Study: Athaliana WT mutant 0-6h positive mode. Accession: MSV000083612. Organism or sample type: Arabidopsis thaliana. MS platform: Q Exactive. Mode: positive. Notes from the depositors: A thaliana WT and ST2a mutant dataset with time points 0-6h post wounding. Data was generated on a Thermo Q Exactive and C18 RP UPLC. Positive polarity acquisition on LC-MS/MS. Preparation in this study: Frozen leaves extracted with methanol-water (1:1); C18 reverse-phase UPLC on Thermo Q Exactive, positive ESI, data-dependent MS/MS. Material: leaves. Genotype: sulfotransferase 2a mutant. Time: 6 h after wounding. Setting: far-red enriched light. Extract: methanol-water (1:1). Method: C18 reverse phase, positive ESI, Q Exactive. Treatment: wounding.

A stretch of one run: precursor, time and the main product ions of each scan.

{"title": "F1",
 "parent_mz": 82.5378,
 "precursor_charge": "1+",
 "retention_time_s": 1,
 "peakList": {"55.0550": 3,"56.0502": 4,"62.0245": 16,"71.0297": 100,"80.0350": 5}}

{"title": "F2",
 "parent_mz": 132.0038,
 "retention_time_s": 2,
 "peakList": {"60.9871": 13,"61.0113": 20,"68.0501": 2,"72.9377": 5,"78.9975": 16,"80.9933": 6,"90.9037": 12,"97.0080": 41,"99.0036": 71,"104.0090": 3,"113.9640": 2,"122.0194": 100}}

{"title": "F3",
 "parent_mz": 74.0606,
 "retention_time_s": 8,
 "peakList": {"56.0501": 39,"57.0341": 9,"57.0706": 2,"58.0658": 1,"59.0736": 2,"74.0606": 100}}

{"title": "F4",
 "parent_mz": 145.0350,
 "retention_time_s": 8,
 "peakList": {"60.9871": 10,"62.9297": 8,"75.0266": 10,"78.9976": 15,"84.9602": 6,"85.0289": 2,"93.0370": 17,"97.0080": 34,"99.0037": 3,"99.0444": 5,"104.0090": 3,"121.9662": 9,"122.0194": 100}}

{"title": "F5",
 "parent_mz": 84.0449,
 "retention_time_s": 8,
 "peakList": {"56.0501": 19,"67.0548": 1,"84.0449": 100}}

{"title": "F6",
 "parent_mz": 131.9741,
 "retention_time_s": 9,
 "peakList": {"60.9871": 17,"61.0113": 18,"68.0501": 4,"72.9378": 5,"78.9976": 16,"80.9932": 8,"90.9036": 8,"90.9482": 2,"97.0080": 29,"99.0036": 60,"104.0090": 4,"122.0194": 100}}

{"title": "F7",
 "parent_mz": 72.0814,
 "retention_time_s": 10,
 "peakList": {"53.0393": 1,"55.0185": 3,"55.0549": 31,"56.0501": 1,"57.0580": 11,"72.0814": 100}}

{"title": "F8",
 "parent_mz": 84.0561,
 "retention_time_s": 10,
 "peakList": {"56.0501": 38,"67.0549": 2,"84.0561": 100}}

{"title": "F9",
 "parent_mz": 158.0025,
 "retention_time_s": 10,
 "peakList": {"53.9397": 3,"54.9475": 24,"56.9654": 3,"60.9872": 3,"63.0028": 3,"67.0548": 3,"70.0657": 3,"70.9424": 28,"78.9975": 28,"84.9602": 4,"88.9528": 15,"97.0080": 100,"106.9922": 24,"111.9686": 55,"112.0760": 3,"125.0026": 77,"129.9789": 27,"139.9632": 5}}

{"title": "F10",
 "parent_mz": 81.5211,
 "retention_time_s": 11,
 "peakList": {"52.0358": 4,"56.9654": 100,"75.9224": 4,"79.0548": 16}}

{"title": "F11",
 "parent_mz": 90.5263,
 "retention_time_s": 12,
 "peakList": {"56.9655": 100,"70.0132": 4,"79.0184": 10}}

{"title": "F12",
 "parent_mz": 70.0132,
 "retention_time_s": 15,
 "peakList": {"56.9655": 100,"59.1332": 36,"64.5574": 31}}
